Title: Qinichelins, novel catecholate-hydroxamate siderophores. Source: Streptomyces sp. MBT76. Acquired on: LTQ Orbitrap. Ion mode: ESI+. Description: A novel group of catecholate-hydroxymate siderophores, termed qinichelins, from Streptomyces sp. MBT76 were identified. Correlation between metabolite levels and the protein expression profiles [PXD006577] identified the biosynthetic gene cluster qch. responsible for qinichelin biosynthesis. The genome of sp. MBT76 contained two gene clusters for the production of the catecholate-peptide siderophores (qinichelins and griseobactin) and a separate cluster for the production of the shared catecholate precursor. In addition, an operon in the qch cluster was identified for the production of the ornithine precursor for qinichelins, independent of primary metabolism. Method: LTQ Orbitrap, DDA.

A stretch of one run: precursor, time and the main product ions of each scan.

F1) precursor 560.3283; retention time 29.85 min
strong (over 30%) at m/z 356.252 / 471.278.
medium (10 to 30%) at m/z 225.158 / 229.117 / 318.164 / 542.314.
weak (up to 10%) at m/z 197.163 / 201.122 / 243.169 / 271.163 / 328.257 / 386.189 / 427.299 / 429.231 / 444.298 / 455.319 / 489.288 / 514.320.

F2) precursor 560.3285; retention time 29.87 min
strong (over 30%) at m/z 356.251 / 471.277.
medium (10 to 30%) at m/z 225.158 / 229.116 / 318.163 / 542.314.
weak (up to 10%) at m/z 197.163 / 243.168 / 271.163 / 328.257 / 342.236 / 386.189 / 427.299 / 429.231 / 455.319 / 457.226 / 489.288 / 514.319.

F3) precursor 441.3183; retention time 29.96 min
strong (over 30%) at m/z 384.105 / 423.304 / 424.136 / 427.299.
medium (10 to 30%) at m/z 193.862 / 306.993 / 342.130 / 381.282 / 400.970.
weak (up to 10%) at m/z 178.209 / 296.089 / 307.949 / 307.966 / 314.100 / 318.117 / 370.126 / 396.142 / 402.218.

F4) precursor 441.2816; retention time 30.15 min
strong (over 30%) at m/z 193.860 / 400.967 / 423.269 / 423.306 / 427.300.
medium (10 to 30%) at m/z 178.208 / 178.218 / 271.936 / 306.991 / 307.011 / 307.950 / 381.285 / 384.106 / 402.186 / 402.211 / 409.255 / 424.137.
weak (up to 10%) at m/z 402.223.

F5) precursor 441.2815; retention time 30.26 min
strong (over 30%) at m/z 193.861 / 307.006 / 400.987 / 423.269 / 423.306 / 427.301.
medium (10 to 30%) at m/z 178.217 / 178.223 / 271.950 / 272.799 / 307.964 / 367.257 / 381.284 / 384.106 / 401.005 / 402.238 / 424.137.
weak (up to 10%) at m/z 383.237.

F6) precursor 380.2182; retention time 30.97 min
strong (over 30%) at m/z 215.138.
medium (10 to 30%) at m/z 130.086 / 158.080 / 166.085 / 323.159 / 362.206.
weak (up to 10%) at m/z 120.080 / 187.143 / 193.860 / 197.127 / 233.149 / 265.153.

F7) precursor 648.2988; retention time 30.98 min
strong (over 30%) at m/z 483.219.
medium (10 to 30%) at m/z 366.141 / 465.209 / 484.223.
weak (up to 10%) at m/z 193.860 / 307.003 / 338.146 / 400.982 / 427.303 / 429.089 / 437.214 / 455.224 / 466.213 / 477.234 / 534.255 / 545.779 / 630.288 / 634.120.

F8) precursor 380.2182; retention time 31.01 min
strong (over 30%) at m/z 215.138.
medium (10 to 30%) at m/z 130.086 / 166.085 / 323.159 / 362.206.
weak (up to 10%) at m/z 120.080 / 158.080 / 187.143 / 193.861 / 197.127 / 233.149 / 265.154 / 307.001.

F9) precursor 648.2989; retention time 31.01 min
strong (over 30%) at m/z 465.209 / 483.219 / 484.223.
medium (10 to 30%) at m/z 366.141 / 466.213 / 631.292.
weak (up to 10%) at m/z 338.146 / 367.144 / 384.152 / 400.985 / 427.303 / 429.089 / 437.214 / 438.218 / 455.225 / 456.229 / 630.288 / 634.126.

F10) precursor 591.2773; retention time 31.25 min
strong (over 30%) at m/z 426.198.
medium (10 to 30%) at m/z 408.188 / 427.201.
weak (up to 10%) at m/z 309.119 / 327.130 / 380.193 / 394.172 / 398.203 / 399.207 / 409.191 / 477.234 / 523.238 / 523.740 / 569.743 / 570.245 / 573.266 / 582.733.

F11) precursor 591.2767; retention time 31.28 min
strong (over 30%) at m/z 426.198.
medium (10 to 30%) at m/z 408.188 / 427.201.
weak (up to 10%) at m/z 309.119 / 327.130 / 380.193 / 398.203 / 409.191 / 477.234 / 523.238 / 569.743 / 570.245 / 573.266.

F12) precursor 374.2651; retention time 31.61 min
strong (over 30%) at m/z 224.099 / 243.169 / 261.180 / 289.174 / 356.253.
medium (10 to 30%) at m/z 132.101 / 225.159.
weak (up to 10%) at m/z 130.085 / 158.080 / 193.858 / 215.174 / 231.169 / 271.164 / 307.008 / 328.258 / 356.119.

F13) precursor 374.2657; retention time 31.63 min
strong (over 30%) at m/z 224.099 / 243.169 / 261.180 / 289.174 / 356.253.
medium (10 to 30%) at m/z 132.101 / 225.159.
weak (up to 10%) at m/z 130.085 / 158.080 / 178.202 / 193.858 / 215.174 / 231.169 / 271.164 / 306.981 / 328.258.

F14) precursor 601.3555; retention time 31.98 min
strong (over 30%) at m/z 215.139 / 387.223.
medium (10 to 30%) at m/z 256.129 / 359.229 / 579.751.
weak (up to 10%) at m/z 193.861 / 274.140 / 306.998 / 328.222 / 400.976 / 402.201 / 427.302 / 429.089 / 444.301 / 545.769 / 580.254 / 592.741 / 593.242.

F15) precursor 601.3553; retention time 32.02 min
strong (over 30%) at m/z 215.139 / 387.224.
medium (10 to 30%) at m/z 256.129 / 359.229.
weak (up to 10%) at m/z 193.859 / 229.155 / 274.140 / 328.223 / 369.213 / 400.979 / 427.302 / 429.089 / 484.275 / 545.774 / 579.251 / 579.751 / 592.239 / 592.740.

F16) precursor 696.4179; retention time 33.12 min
strong (over 30%) at m/z 554.199 / 555.202.
medium (10 to 30%) at m/z 193.861 / 306.993 / 400.969 / 402.210 / 428.168 / 545.763 / 547.450 / 634.491 / 634.519 / 649.502 / 651.514 / 678.189 / 679.181.
weak (up to 10%) at m/z 271.937 / 402.250 / 465.030.

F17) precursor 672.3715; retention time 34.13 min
strong (over 30%) at m/z 244.129 / 401.255 / 429.249 / 454.266.
medium (10 to 30%) at m/z 430.253 / 455.269.
weak (up to 10%) at m/z 245.133 / 287.176 / 316.166 / 358.212 / 402.258 / 526.302 / 583.323 / 654.361 / 655.364.

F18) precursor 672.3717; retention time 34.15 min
strong (over 30%) at m/z 244.129 / 401.255 / 429.250 / 454.266.
medium (10 to 30%) at m/z 430.253 / 455.269.
weak (up to 10%) at m/z 211.144 / 245.133 / 287.176 / 316.166 / 358.213 / 402.258 / 526.302 / 583.324 / 654.361 / 655.365.

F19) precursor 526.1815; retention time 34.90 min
strong (over 30%) at m/z 383.173 / 384.179.
medium (10 to 30%) at m/z 368.149 / 385.184.
weak (up to 10%) at m/z 338.139 / 340.154 / 366.170 / 367.173 / 369.153 / 382.165 / 477.129 / 508.171 / 509.174.

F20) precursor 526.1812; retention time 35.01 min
strong (over 30%) at m/z 383.173 / 384.179.
medium (10 to 30%) at m/z 368.149.
weak (up to 10%) at m/z 338.139 / 366.170 / 369.153 / 382.165 / 385.184 / 477.129 / 508.171.

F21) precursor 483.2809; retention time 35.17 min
strong (over 30%) at m/z 281.150 / 340.223 / 386.229 / 483.281.
medium (10 to 30%) at m/z 368.218.
weak (up to 10%) at m/z 309.145.

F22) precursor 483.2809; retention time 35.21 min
strong (over 30%) at m/z 281.150 / 340.223 / 386.229 / 483.281.
medium (10 to 30%) at m/z 368.218.
weak (up to 10%) at m/z 309.145.

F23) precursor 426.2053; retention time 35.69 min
strong (over 30%) at m/z 342.131 / 356.147 / 382.162 / 384.141.
medium (10 to 30%) at m/z 261.125 / 352.152 / 398.157 / 408.141.
weak (up to 10%) at m/z 193.854 / 277.153 / 306.981 / 334.141 / 354.131 / 355.130 / 364.152 / 380.146 / 382.126 / 400.955.

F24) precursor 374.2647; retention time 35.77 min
strong (over 30%) at m/z 243.169.
medium (10 to 30%) at m/z 132.101 / 261.179 / 289.174 / 356.252.
weak (up to 10%) at m/z 130.085 / 158.080 / 193.855 / 215.174 / 220.067 / 225.158 / 231.169 / 271.164 / 303.190 / 306.989 / 328.079 / 328.257 / 357.122.

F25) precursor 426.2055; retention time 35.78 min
strong (over 30%) at m/z 261.125 / 277.153 / 342.131 / 356.147 / 382.162 / 384.142.
medium (10 to 30%) at m/z 120.080 / 166.085 / 352.152 / 355.130 / 380.147 / 398.157 / 408.141 / 408.193.
weak (up to 10%) at m/z 364.152 / 367.139 / 382.126 / 383.134.

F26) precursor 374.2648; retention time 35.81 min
strong (over 30%) at m/z 243.169 / 356.252.
medium (10 to 30%) at m/z 132.101 / 261.179 / 289.174.
weak (up to 10%) at m/z 130.085 / 158.080 / 215.174 / 225.158 / 231.169 / 271.164 / 303.190 / 328.079 / 328.257.

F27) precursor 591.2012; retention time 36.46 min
strong (over 30%) at m/z 384.181 / 428.170 / 429.173.
medium (10 to 30%) at m/z 385.184.
weak (up to 10%) at m/z 462.158 / 463.161 / 573.190 / 574.193.

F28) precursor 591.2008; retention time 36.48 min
strong (over 30%) at m/z 384.181 / 428.170.
medium (10 to 30%) at m/z 429.174.
weak (up to 10%) at m/z 385.184 / 462.158 / 573.190.

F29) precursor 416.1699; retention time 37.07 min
strong (over 30%) at m/z 398.158.
medium (10 to 30%) at m/z 416.168.
weak (up to 10%) at m/z 354.168 / 399.161.

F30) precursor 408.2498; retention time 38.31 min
strong (over 30%) at m/z 166.085 / 243.169 / 323.158.
medium (10 to 30%) at m/z 120.080 / 193.850 / 261.180 / 306.996 / 307.007 / 367.258 / 390.237 / 400.973 / 400.989.
weak (up to 10%) at m/z 178.212 / 178.218 / 271.951 / 307.966 / 402.214 / 402.239.
